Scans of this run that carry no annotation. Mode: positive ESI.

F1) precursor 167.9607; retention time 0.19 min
84.954 100
85.957 5
102.965 22
104.968 2
105.000 4
105.959 29
107.954 11
119.040 2
120.976 6
123.968 2
124.966 4
125.982 39
128.012 4
129.012 3
129.033 2
135.017 4
143.995 37
144.997 3
145.014 3
145.031 8
147.067 2
149.949 33
151.942 2
152.948 2
162.005 18
163.040 10
164.024 2
166.058 3
167.961 27

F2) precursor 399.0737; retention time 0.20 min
160.977 23
178.996 20
197.014 17
200.936 12
214.910 8
215.018 10
216.961 9
217.943 10
218.984 25
232.930 22
234.912 10
234.962 15
236.924 12
236.954 8
241.038 9
242.970 8
250.939 29
253.065 8
267.054 17
276.900 11
280.899 9
285.063 19
306.860 11
329.232 13
335.145 9
335.917 11
337.110 20
349.943 9
354.975 9
373.943 12
380.879 10
381.810 8
383.387 9
388.917 8
392.887 16
399.076 100

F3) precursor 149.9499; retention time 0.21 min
105.959 100
107.955 9
110.004 14
123.970 6
126.934 2
128.016 45
129.016 2
146.027 27
149.950 12

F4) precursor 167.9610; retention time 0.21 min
84.954 100
102.965 12
105.956 10
117.038 3
120.982 6
124.976 2
125.983 33
138.986 4
143.993 35
145.031 3
149.946 11
151.946 4
162.004 15
163.003 3
163.038 4
167.962 19

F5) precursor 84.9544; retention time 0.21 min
84.954 100

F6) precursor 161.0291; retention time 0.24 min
86.048 5
114.048 6
115.055 8
115.092 8
119.948 7
119.987 6
128.019 7
128.985 5
133.035 14
149.029 8
150.023 6
158.994 6
161.028 100

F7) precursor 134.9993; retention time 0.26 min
88.033 55
89.038 7
98.013 6
102.088 9
102.998 8
113.061 9
114.020 5
115.085 9
116.029 25
117.068 6
135.000 100

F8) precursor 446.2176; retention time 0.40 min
86.091 15
132.099 100
133.103 9
149.056 11
233.076 2
234.056 3
337.109 3

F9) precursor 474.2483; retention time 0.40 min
85.022 5
86.091 15
87.094 4
132.098 100
133.102 23
134.041 4
161.092 6
163.073 53
164.080 6
186.077 4
200.124 6
206.991 5
209.001 5
214.069 5
223.017 4
231.060 5
234.104 5
248.083 8
259.015 5
260.153 5
261.107 11
262.112 4
283.026 5
283.153 4
286.076 5
289.047 5
311.072 4
337.102 10
338.105 6
339.107 7
343.149 4
351.037 4
354.120 5
425.976 5
432.113 6
458.079 4

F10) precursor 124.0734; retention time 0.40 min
80.044 5
96.042 3
124.073 100

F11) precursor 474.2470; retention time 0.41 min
86.091 21
87.087 7
132.100 100
133.109 7
149.058 4
163.070 7
164.077 4
165.080 4
171.098 5
197.085 4
210.866 4
212.980 4
213.049 4
214.036 5
220.064 5
223.059 5
233.078 7
234.084 4
240.062 4
244.947 5
247.004 6
261.110 8
273.026 5
292.137 5
310.083 4
311.074 5
327.097 4
337.103 16
338.087 6
344.084 4
344.145 5
346.120 4
353.044 4
366.156 5
377.991 5
454.197 9

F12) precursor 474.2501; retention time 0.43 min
86.093 26
132.098 100
133.102 8
137.031 5
145.044 5
149.056 6
156.077 6
163.073 60
211.958 5
233.085 13
249.194 10
261.115 10
262.057 12
262.118 12
265.148 5
283.028 6
290.829 5
293.087 7
300.090 6
303.075 6
309.997 6
323.075 6
328.066 7
329.050 6
337.105 13
340.113 5
342.124 8
357.004 5
365.129 11
372.978 6
389.099 6
392.143 5
440.080 5
444.977 6
447.963 5
472.147 8

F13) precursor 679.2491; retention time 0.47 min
111.036 6
163.067 4
211.080 3
215.046 5
215.066 4
241.041 3
253.142 3
337.103 56
338.108 10
364.161 7
365.068 3
365.136 100
366.146 21
374.967 4
377.997 3
412.901 4
413.994 4
433.229 3
436.915 4
444.109 4
445.881 3
448.976 7
464.065 4
468.963 5
473.038 3
483.850 4
484.562 6
490.051 5
503.074 4
506.158 5
537.483 6
546.918 7
555.131 6
583.135 4
584.168 5
647.786 4

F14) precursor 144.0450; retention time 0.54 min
83.076 12
102.051 5
114.024 12
123.943 5
127.035 5
127.049 6
132.020 21
133.036 9
141.029 13
142.035 6
144.044 100

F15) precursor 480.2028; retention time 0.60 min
89.060 3
120.078 33
121.079 5
149.054 14
152.035 3
159.095 3
160.941 4
163.030 6
166.084 100
167.100 5
168.084 3
179.052 4
195.066 4
211.125 4
229.973 4
230.069 3
233.076 7
246.983 4
306.150 6
325.087 3
329.084 4
334.985 5
336.088 5
336.870 4
337.103 19
337.262 3
338.116 6
365.124 3
373.095 4
388.901 5
428.080 3
435.512 5
447.137 5

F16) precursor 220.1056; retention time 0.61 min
94.059 8
105.029 5
122.054 7
132.078 6
141.043 12
146.057 5
156.082 7
158.036 9
159.088 13
171.098 9
173.125 14
174.091 7
176.114 100
177.120 5
179.067 6
180.001 7
187.075 8
190.955 10
196.060 13
196.113 6
201.121 13
203.094 7
209.073 7
220.107 43

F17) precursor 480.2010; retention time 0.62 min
115.954 5
120.077 29
149.062 4
157.052 3
166.084 100
166.118 6
166.190 5
167.086 11
168.085 4
198.153 3
211.043 4
231.036 5
233.079 5
265.988 6
267.151 9
276.978 4
279.087 4
281.157 3
317.996 3
324.939 3
325.092 3
337.102 30
338.111 5
384.070 5
386.877 3
405.446 4
416.898 4
462.190 4

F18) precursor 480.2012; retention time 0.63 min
120.077 30
149.056 7
166.083 100
167.087 14
196.058 5
199.090 3
247.129 3
267.156 4
278.098 4
284.036 6
293.077 3
319.097 3
327.064 4
335.956 4
337.106 16
344.099 4
366.045 4
369.802 3
407.048 2
414.452 2
434.132 4

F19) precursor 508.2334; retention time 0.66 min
120.058 9
120.077 28
121.080 8
166.083 100
167.084 7
188.074 9
191.056 8
233.070 13
241.093 8
250.093 10
261.115 9
294.166 5
304.944 9
307.104 10
315.039 5
325.203 6
330.994 6
337.105 82
365.140 13
374.005 6
375.122 5
376.990 8
382.922 9
383.993 6
396.039 6
400.981 6
404.050 5
467.106 5
505.198 10

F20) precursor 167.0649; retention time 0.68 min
103.050 3
120.077 100
121.079 13
131.045 5
149.057 5

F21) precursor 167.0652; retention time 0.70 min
103.050 6
107.045 3
120.076 100
121.079 7
127.030 2
130.997 2
133.022 2
149.058 7
152.034 3

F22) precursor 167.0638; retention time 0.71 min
84.952 6
102.968 7
103.048 5
105.030 11
107.036 5
120.078 100
121.074 12
125.983 5
131.044 5
141.053 6
143.992 10
149.046 7
163.986 5
167.066 42

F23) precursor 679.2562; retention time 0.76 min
151.065 5
209.076 3
211.059 3
249.146 4
258.128 3
262.903 6
267.029 4
269.111 6
277.062 5
293.181 3
300.094 4
306.835 3
337.045 3
337.103 37
338.108 9
365.094 6
365.136 100
366.139 34
367.140 6
469.046 3
469.117 3
478.867 3
530.913 3
546.483 5
581.132 3
583.148 3
586.124 4

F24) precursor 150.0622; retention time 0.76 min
93.015 25
105.031 46
135.986 11
137.023 12
148.085 13
150.060 100

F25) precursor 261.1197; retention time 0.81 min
122.022 43
141.012 50
159.019 67
165.090 57
187.928 57
188.088 52
194.051 52
196.094 43
197.134 71
201.258 43
203.978 52
215.037 40
219.059 57
227.094 43
230.116 74
231.103 57
242.143 100
243.120 79
245.006 45
259.119 74

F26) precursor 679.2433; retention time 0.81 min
207.029 4
233.080 5
245.980 4
291.088 5
337.106 54
338.105 12
365.054 5
365.137 100
365.221 4
365.290 3
366.140 45
367.140 9
402.863 3
409.973 4
416.086 4
451.118 4
504.816 3
507.860 3
517.482 5
528.122 5
560.088 3
588.969 4
611.829 4
622.030 3

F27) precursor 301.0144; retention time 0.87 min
148.070 4
157.082 11
162.078 3
164.916 3
185.077 10
186.088 18
187.939 4
197.078 3
199.100 4
214.188 3
215.989 3
221.057 100
222.059 12
223.060 11
225.077 2
231.093 3
243.067 4
256.065 6
263.029 5
275.042 2
286.062 2
299.074 4
301.013 7

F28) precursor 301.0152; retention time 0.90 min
133.027 2
147.080 2
151.044 2
153.086 4
177.062 4
185.081 13
186.086 18
187.089 8
204.030 6
211.069 2
221.058 100
222.060 22
223.054 28
225.049 2
227.031 3
231.062 2
233.982 2
239.082 2
239.933 3
240.030 2
249.071 2
285.208 2
301.018 17

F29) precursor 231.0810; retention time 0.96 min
105.023 18
184.990 15
188.108 27
193.019 16
197.014 17
201.081 18
203.037 17
212.084 17
221.057 30
231.083 100

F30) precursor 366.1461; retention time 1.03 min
105.027 17
157.089 50
183.055 27
208.095 14
209.077 17
212.065 12
219.041 14
221.056 18
233.079 100
234.110 22
237.906 13
244.102 16
272.098 13
280.153 12
293.016 31
320.051 16
320.116 13
347.043 12
348.061 19

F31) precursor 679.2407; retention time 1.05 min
209.080 6
233.071 4
285.059 4
296.898 4
316.024 5
337.105 91
338.104 18
347.010 7
363.146 5
364.216 4
365.137 100
366.140 28
367.122 4
373.105 5
390.965 4
394.973 4
455.044 4
467.038 9
470.062 4
473.483 4
488.948 3
496.925 4
543.150 4
553.016 4
587.935 4
621.290 7
639.906 3

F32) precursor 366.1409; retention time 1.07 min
157.085 6
212.086 8
229.067 8
233.075 65
243.099 8
270.958 13
275.951 9
290.945 6
302.026 13
302.995 11
305.185 7
325.106 7
327.014 10
366.141 100

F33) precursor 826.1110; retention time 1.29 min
129.104 7
188.071 20
189.067 5
205.094 14
206.101 9
209.080 5
233.076 5
235.045 5
301.957 4
325.126 4
336.904 4
354.943 6
373.451 4
436.758 4
457.892 5
475.952 5
482.990 4
484.881 4
500.003 5
540.008 11
576.936 7
596.541 7
605.539 5
621.943 4
622.028 100
623.037 18
624.026 7
626.842 5
632.836 4
632.942 4
635.150 6
650.714 6
676.728 4
696.449 4
699.134 7
794.068 4

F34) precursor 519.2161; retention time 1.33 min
142.938 6
144.077 19
146.058 8
149.054 9
159.093 6
164.872 5
188.068 43
189.069 10
205.065 6
205.096 100
206.103 12
207.103 6
233.076 6
235.049 9
241.986 6
262.109 7
285.948 7
289.111 8
310.816 7
337.106 57
338.102 6
350.915 6
365.141 5
373.232 6
374.012 8
416.995 7
430.064 6
431.176 5
440.809 5
442.091 5
445.483 6
448.021 11

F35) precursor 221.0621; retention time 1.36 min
130.999 49
134.027 44
145.018 40
159.946 65
182.984 77
185.126 70
186.089 100
197.015 65
200.001 56
208.072 58
210.068 51
214.965 56
215.021 42

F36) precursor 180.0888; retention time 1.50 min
95.967 8
115.002 5
125.092 6
126.847 5
139.960 5
143.102 19
144.060 7
157.971 5
159.088 7
161.021 7
162.083 10
165.089 13
171.084 87
180.088 100

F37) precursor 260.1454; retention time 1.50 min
111.075 14
125.095 26
132.100 50
132.956 10
139.071 12
143.104 33
144.111 10
162.085 16
167.023 9
169.982 14
170.970 11
171.085 78
178.999 9
179.084 18
180.089 100
181.091 13
189.019 16
198.110 16
205.062 8
216.123 8
217.077 27
219.053 8
219.952 11
231.071 8
235.081 8
243.129 9
244.132 9
245.123 14
251.062 8

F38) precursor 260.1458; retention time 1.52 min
84.031 6
86.098 7
90.941 9
130.974 13
143.103 51
151.968 12
157.007 7
165.987 7
168.966 7
170.969 8
171.082 100
180.092 94
181.053 6
181.094 11
188.984 8
189.111 11
189.997 12
198.117 9
200.062 6
205.076 7
211.009 12
217.076 13
225.150 17
229.010 8
237.912 8
240.084 10
242.025 6
243.031 18
244.124 7

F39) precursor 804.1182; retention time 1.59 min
143.107 5
173.088 4
181.084 3
183.098 100
184.100 13
233.073 4
287.035 4
289.995 4
326.022 3
337.100 5
387.989 5
394.976 5
429.066 4
448.501 4
454.973 3
458.738 3
482.267 4
487.831 3
495.512 3
538.858 3
550.573 4
552.906 3
581.976 3
593.499 4
622.039 3
640.063 4
640.629 3
641.123 3
644.007 15
645.932 4
664.431 4
667.522 3
676.049 4
712.886 4
712.947 3
728.473 6

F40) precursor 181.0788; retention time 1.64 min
100.938 21
108.951 24
124.058 21
141.950 35
142.055 19
149.057 21
153.072 22
157.971 23
159.961 100
165.086 17
170.967 35

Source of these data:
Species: Homo sapiens
MS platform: maXis
Study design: Pilot drug metabolism study in healthy human volunteers who received drugs used for CYP phenotype measurement. Urine, fecal and skin samples were collected and analysed by LC-MS, with blood samples at timed points after dosing.
Material: skin
Clinical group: healthy
Study: DrugMetabolism
Keywords: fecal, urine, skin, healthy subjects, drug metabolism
